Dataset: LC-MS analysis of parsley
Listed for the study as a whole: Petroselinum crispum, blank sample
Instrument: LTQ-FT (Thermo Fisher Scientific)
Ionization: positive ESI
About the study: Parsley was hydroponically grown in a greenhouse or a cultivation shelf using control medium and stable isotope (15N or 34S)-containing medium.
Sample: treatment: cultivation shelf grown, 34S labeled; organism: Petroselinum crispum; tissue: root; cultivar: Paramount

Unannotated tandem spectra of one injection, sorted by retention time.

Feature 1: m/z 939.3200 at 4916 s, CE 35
strong (>30%): 800.1497 809.7230 818.1746 894.5895 920.5049 921.4677
medium (5-30%): 662.2523 791.8262 835.2906 907.1553

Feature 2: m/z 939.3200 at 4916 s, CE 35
strong (>30%): 631.7111 663.3043 793.5786 801.0776 810.6365 912.3899 921.5483 922.4191
medium (5-30%): 525.2710 539.6626

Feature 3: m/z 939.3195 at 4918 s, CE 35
strong (>30%): 542.0617 662.0197 680.2802 759.1730 800.0895 863.4933 920.5123 921.6584
medium (5-30%): 632.1150 791.6004

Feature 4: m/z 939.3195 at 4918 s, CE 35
strong (>30%): 631.4307 663.1682 775.5321 793.6973 800.6194 801.2687 921.7083 922.8760
medium (5-30%): 681.2077 895.6949

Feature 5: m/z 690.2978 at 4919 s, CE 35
strong (>30%): 505.3615
medium (5-30%): 227.2064 603.3010
weak (<5%): 412.2778 672.4467

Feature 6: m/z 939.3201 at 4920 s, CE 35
strong (>30%): 542.2191 632.1626 662.1976 801.4526 809.5939 818.3116 903.6038 920.5843 921.5878
medium (5-30%): 791.6824

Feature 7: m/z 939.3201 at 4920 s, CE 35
strong (>30%): 631.4522 662.9847 793.1558 793.7618 800.5352 801.2921 811.1585 865.2688 922.3796
medium (5-30%): 560.4874

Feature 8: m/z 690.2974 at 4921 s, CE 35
strong (>30%): 505.3997
medium (5-30%): 227.1801 412.1922 504.7603 603.4068
weak (<5%): 671.8981

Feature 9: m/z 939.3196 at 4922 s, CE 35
strong (>30%): 542.3094 630.1942 631.6901 662.2896 680.1415 791.6647 792.3867 800.0834 920.4988
medium (5-30%): 651.1295

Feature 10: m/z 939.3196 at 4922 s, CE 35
strong (>30%): 631.4999 663.3924 793.5271 800.9493 921.6507 922.6026
medium (5-30%): 525.2269 667.3004 792.7863 811.1962

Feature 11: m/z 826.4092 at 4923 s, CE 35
strong (>30%): 790.5150 808.4389
medium (5-30%): 310.2102 517.5013 646.5030 661.6087 679.3796 697.2445 789.3115 807.4848

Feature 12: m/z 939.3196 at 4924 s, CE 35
strong (>30%): 631.7090 662.2818 680.0988 800.2823 818.3293 920.5197 921.6289
medium (5-30%): 663.3189 801.1238 911.6679

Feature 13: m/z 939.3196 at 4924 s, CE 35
strong (>30%): 631.1075 631.7729 663.1426 680.6005 793.5905 800.9213 801.7935 921.6359 922.5106
medium (5-30%): 613.6906

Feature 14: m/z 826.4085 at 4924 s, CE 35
strong (>30%): 807.5958 808.4507
medium (5-30%): 310.2587 568.4948 646.5447 661.5087 696.8406 746.5366 789.6853 790.4996

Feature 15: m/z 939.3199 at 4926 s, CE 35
strong (>30%): 631.5104 680.0836 800.3600 801.2201 818.2663
medium (5-30%): 774.4611 819.1224 879.1367 894.6065 920.4053

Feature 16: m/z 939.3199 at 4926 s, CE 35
strong (>30%): 631.5500 681.3425 793.6831 801.3329 922.6667
medium (5-30%): 577.6095 645.5101 792.9597 811.4958 921.4085

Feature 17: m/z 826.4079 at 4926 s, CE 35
strong (>30%): 310.1572 807.7194 808.5345
medium (5-30%): 481.4211 568.3705 643.5661 661.4502 679.4908 715.5908 790.3962

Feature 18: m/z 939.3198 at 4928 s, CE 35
strong (>30%): 680.0807 800.2326 801.3034
medium (5-30%): 631.5731 662.1761 681.3909 754.3207 818.2509 819.2046 920.4880

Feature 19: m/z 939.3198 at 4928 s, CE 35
strong (>30%): 631.6601 663.1887 681.2343 793.6323 800.5976 801.3422 819.2385 921.4777 922.6657
medium (5-30%): 699.3831

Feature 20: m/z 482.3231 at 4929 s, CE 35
strong (>30%): 184.0914 464.4305

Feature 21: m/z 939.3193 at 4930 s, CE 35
strong (>30%): 680.1991 800.2284 801.3012
medium (5-30%): 631.3554 662.3845 681.3437 774.5228 818.1912 819.3591 920.8290

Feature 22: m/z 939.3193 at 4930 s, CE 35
strong (>30%): 631.5724 793.4740 801.3137
medium (5-30%): 663.0717 681.3550 783.3701 800.4952 802.2831 819.2552 921.9763

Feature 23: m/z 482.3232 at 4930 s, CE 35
strong (>30%): 184.0088 464.4286

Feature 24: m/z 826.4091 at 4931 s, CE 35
strong (>30%): 807.5533 808.4932
medium (5-30%): 310.2636 499.4651 558.5287 568.3890 643.5784 697.2693 789.9016 790.5160

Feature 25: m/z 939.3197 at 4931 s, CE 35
strong (>30%): 680.3315 800.2457 801.3156
medium (5-30%): 631.6111 662.2825 774.4554 775.4672 818.3875 819.3926 921.4166

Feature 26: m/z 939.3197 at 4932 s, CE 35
strong (>30%): 631.5928 793.7142 801.2984
medium (5-30%): 680.5427 681.3177 800.5817 802.3470 819.0604 921.3362 922.6793

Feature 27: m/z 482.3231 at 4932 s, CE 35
strong (>30%): 184.1203 464.4052

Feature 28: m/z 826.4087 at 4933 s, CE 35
strong (>30%): 808.4850
medium (5-30%): 310.1750 568.3737 661.4641 696.7949 715.4416 782.7279 789.8399 790.6563 807.6919

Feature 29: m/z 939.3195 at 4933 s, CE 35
strong (>30%): 800.2667 801.3510
medium (5-30%): 631.6235 662.1973 680.2543 681.2079 774.4954 818.1641 920.6193

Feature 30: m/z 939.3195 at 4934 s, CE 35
strong (>30%): 631.5742 793.5610 801.2950
medium (5-30%): 663.0681 681.2920 800.4212 802.2767 819.2881 921.6078 922.6637

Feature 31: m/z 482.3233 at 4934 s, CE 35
strong (>30%): 184.0147 464.3955

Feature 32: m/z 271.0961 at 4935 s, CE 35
strong (>30%): 203.0003

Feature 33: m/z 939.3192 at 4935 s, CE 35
strong (>30%): 800.3156
medium (5-30%): 631.6509 662.2725 680.2800 774.4069 801.3757 818.2194 819.3679 920.6110
weak (<5%): 799.6476

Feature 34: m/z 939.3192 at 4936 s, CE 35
strong (>30%): 631.5027 801.3070
medium (5-30%): 663.2827 681.1928 793.7009 800.4671 802.3230 819.4077 921.2718 922.6382

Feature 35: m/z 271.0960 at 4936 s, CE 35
strong (>30%): 202.9790

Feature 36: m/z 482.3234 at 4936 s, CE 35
strong (>30%): 184.0137 464.4113

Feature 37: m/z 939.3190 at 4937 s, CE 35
strong (>30%): 800.2393 801.3691
medium (5-30%): 634.3174 662.2527 680.2052 681.2380 774.3436 791.5847 818.3492
weak (<5%): 819.4069

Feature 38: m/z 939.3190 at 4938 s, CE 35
strong (>30%): 631.5309 801.3549
medium (5-30%): 680.4055 681.4079 793.5202 800.3195 802.2975 819.4160 921.4858 922.6667

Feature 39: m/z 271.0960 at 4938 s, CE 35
strong (>30%): 202.9682

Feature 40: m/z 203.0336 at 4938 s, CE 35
strong (>30%): 175.0159
medium (5-30%): 130.9684 147.0668 158.9594 185.0213

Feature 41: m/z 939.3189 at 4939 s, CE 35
strong (>30%): 800.2720 801.2738
medium (5-30%): 631.6811 680.1500 681.2734 774.3206 775.4788 818.1958 819.2158
weak (<5%): 662.5279

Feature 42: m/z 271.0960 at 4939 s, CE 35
strong (>30%): 203.0003

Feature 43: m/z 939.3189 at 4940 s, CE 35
strong (>30%): 631.4949 801.2776
medium (5-30%): 663.2247 681.2440 793.6170 800.4207 802.2615 819.2527 921.3419 922.6586

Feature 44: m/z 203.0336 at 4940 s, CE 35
strong (>30%): 174.9903
medium (5-30%): 130.9715 147.0618 159.1043

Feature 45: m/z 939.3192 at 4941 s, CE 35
strong (>30%): 800.1884 801.2318
medium (5-30%): 662.1323 680.2426 681.1931 774.4230 775.3231 791.6208 818.2628
weak (<5%): 920.5097

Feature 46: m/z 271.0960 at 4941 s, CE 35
strong (>30%): 203.0160

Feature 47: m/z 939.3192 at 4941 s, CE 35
strong (>30%): 631.5126 793.5418 801.2672
medium (5-30%): 681.3362 800.3996 802.3159 819.3433 903.3064 921.3053 922.5961

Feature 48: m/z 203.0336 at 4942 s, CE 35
strong (>30%): 175.0891
medium (5-30%): 131.0316 147.0265 159.0501 185.0357

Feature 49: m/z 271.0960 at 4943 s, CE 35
strong (>30%): 203.0021

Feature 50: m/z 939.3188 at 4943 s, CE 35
strong (>30%): 800.2525 801.3287
medium (5-30%): 662.2186 680.2758 681.2236 774.3828 818.2667 920.4002
weak (<5%): 819.3887

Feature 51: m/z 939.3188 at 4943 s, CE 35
strong (>30%): 631.5917 801.2901
medium (5-30%): 680.2334 681.2640 783.4086 793.6959 800.2390 802.3317 819.3528 921.2314

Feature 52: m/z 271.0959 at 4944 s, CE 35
strong (>30%): 203.0013

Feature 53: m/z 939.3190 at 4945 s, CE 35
strong (>30%): 800.2685 801.3856
medium (5-30%): 662.3454 680.2854 681.3516 791.5749 818.1787 819.3206 920.5976

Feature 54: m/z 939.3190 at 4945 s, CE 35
strong (>30%): 631.6121 793.5698 801.2662
medium (5-30%): 663.3723 681.2032 792.9177 800.4543 802.4943 819.2598 922.5076

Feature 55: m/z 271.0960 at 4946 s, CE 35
strong (>30%): 202.9895

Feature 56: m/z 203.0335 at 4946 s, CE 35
strong (>30%): 175.0796
medium (5-30%): 130.9830 147.0193 159.0586 185.0962

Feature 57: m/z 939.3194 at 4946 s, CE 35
strong (>30%): 800.2571 801.3895
medium (5-30%): 631.5888 680.2444 774.4051 791.7501 809.5926 818.2036 920.4711
weak (<5%): 681.2441

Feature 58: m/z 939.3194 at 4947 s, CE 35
strong (>30%): 631.6013 793.6362 801.3467
medium (5-30%): 663.1258 681.2568 792.9450 800.4047 802.3120 921.4387 922.4547

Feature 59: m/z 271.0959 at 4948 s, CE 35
strong (>30%): 203.0067

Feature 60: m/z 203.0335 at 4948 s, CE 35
strong (>30%): 175.0988
medium (5-30%): 131.0329 147.0480 159.0547
weak (<5%): 185.0400

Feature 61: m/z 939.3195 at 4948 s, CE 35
strong (>30%): 800.2318 801.2929
medium (5-30%): 662.2604 680.2036 681.3123 774.4912 791.6124 818.3235 819.3780 921.6621

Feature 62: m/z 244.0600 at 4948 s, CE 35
strong (>30%): 203.0412 216.1372 226.1229
medium (5-30%): 144.0733 184.1585 185.0850 202.0238 214.1926 227.1887 229.1206

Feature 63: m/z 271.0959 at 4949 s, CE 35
strong (>30%): 202.9641

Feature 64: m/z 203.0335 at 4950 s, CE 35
strong (>30%): 175.0062
medium (5-30%): 131.0639 147.0148 159.0765
weak (<5%): 185.0536

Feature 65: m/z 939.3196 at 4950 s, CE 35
strong (>30%): 800.2417 801.2935
medium (5-30%): 631.4752 680.1021 681.0148 774.5834 791.6833 818.1878 819.3203 920.6862

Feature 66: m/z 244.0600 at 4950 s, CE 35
strong (>30%): 184.0714 203.1633 216.0895 226.1882
medium (5-30%): 159.8083 197.9943 199.1547 200.0865 202.0718 235.1670

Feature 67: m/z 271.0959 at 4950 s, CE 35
strong (>30%): 203.1048 204.0204

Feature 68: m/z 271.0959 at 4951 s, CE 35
strong (>30%): 203.0167

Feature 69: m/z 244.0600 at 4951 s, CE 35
strong (>30%): 188.0628 200.1460 203.0931 215.9466 226.1326 229.1403
medium (5-30%): 95.9648 160.1746 186.1847 202.2283

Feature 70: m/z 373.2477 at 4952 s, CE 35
strong (>30%): 203.1404 341.2843 356.3112
medium (5-30%): 290.3230 313.2719 314.3732 323.2426 324.2834 330.2672 338.3413

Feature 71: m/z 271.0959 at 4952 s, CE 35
strong (>30%): 203.0244 204.0242

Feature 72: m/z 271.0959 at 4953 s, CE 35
strong (>30%): 203.0299

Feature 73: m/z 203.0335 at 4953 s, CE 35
strong (>30%): 175.0702
medium (5-30%): 131.0812 147.0134 159.0189
weak (<5%): 185.0052

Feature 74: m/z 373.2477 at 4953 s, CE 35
strong (>30%): 341.3027 356.3258
medium (5-30%): 203.1676 290.2918 313.2778 323.2775 324.3441 330.2968 338.3265 345.2605

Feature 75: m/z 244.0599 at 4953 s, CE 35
strong (>30%): 173.0305 198.0991 202.1897 203.1469 216.1013 226.2558 227.2577
medium (5-30%): 159.9911 213.0709 229.1581

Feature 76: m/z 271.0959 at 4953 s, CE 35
strong (>30%): 203.0295 204.0217

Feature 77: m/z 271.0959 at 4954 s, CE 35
strong (>30%): 203.0375

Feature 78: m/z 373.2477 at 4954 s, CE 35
strong (>30%): 313.1799 341.2831 356.3500
medium (5-30%): 203.1650 220.1845 290.3508 323.3625 324.3801 338.2542 345.3543

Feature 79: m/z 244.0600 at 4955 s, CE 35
strong (>30%): 159.0357 160.1982 198.1330 202.0632 203.0855 216.1662 226.2386 227.1287 229.2312
medium (5-30%): 194.0821

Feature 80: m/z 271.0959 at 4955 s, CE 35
strong (>30%): 203.0286 203.9787

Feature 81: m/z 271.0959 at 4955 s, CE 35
strong (>30%): 203.0209

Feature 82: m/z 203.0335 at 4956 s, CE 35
strong (>30%): 146.9827 174.9885
medium (5-30%): 130.9676 159.0678
weak (<5%): 185.0065

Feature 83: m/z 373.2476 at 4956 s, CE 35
strong (>30%): 341.2856 356.3275
medium (5-30%): 203.1757 313.2628 323.2944 324.2645 330.2846 338.3109 345.3731 355.3633

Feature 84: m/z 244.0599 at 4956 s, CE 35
strong (>30%): 202.0879 203.0548 216.0900 226.0215 229.1463
medium (5-30%): 159.0401 160.0728 187.0761 212.0814 226.9746

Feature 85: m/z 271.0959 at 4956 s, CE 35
strong (>30%): 203.0923 204.0298

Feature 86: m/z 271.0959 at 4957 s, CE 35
strong (>30%): 202.9999

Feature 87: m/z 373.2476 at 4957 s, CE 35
strong (>30%): 313.1550 341.3008 356.3383
medium (5-30%): 203.0420 290.2469 295.1888 323.2477 324.3271 330.3543 338.3127

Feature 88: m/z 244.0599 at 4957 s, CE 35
strong (>30%): 203.0822 212.0325 216.1543 226.0698 228.9709
medium (5-30%): 160.0292 174.0850 188.0935 199.0549 227.0751

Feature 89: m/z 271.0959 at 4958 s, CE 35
strong (>30%): 203.1008 204.0398

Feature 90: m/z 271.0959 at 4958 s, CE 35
strong (>30%): 202.9902

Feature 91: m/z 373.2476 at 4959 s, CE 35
strong (>30%): 341.3352 356.3344
medium (5-30%): 203.0536 295.2482 313.2695 314.3275 323.3677 324.3523 330.2718 338.3232

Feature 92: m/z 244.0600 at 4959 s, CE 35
strong (>30%): 159.1436 173.1823 201.1522 202.1432 203.0383 215.8674 226.1935 227.2058 229.1346
medium (5-30%): 160.0859

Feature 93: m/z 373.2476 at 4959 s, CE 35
strong (>30%): 203.0542 341.2841 356.2993
medium (5-30%): 290.3153 313.2953 314.3061 324.2841 338.2910 342.3727 357.2962

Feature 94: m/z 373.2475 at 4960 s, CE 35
strong (>30%): 313.2721 341.2926 356.3215
medium (5-30%): 203.0432 290.2578 314.2717 323.2830 324.2825 338.2816 345.2965

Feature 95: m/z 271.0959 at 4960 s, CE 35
strong (>30%): 203.0052

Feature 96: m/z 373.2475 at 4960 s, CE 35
strong (>30%): 203.0770 341.3177 356.2863 357.3795
medium (5-30%): 290.3091 313.2856 314.2494 324.2933 338.2886 342.3625

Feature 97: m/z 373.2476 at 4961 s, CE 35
strong (>30%): 313.2171 341.3194 356.3523
medium (5-30%): 203.1187 290.2258 314.3248 323.2891 324.2646 330.3345 338.2867

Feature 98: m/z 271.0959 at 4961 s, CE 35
strong (>30%): 202.9999

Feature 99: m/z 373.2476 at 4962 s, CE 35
strong (>30%): 203.0585 341.3065 356.3152
medium (5-30%): 290.2786 313.2686 314.2735 324.2803 338.2805 342.2828 357.2626

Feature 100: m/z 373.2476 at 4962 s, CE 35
strong (>30%): 203.0381 313.2637 341.3120 356.3144
medium (5-30%): 290.2904 295.1841 323.2809 324.3415 330.3271 338.3387
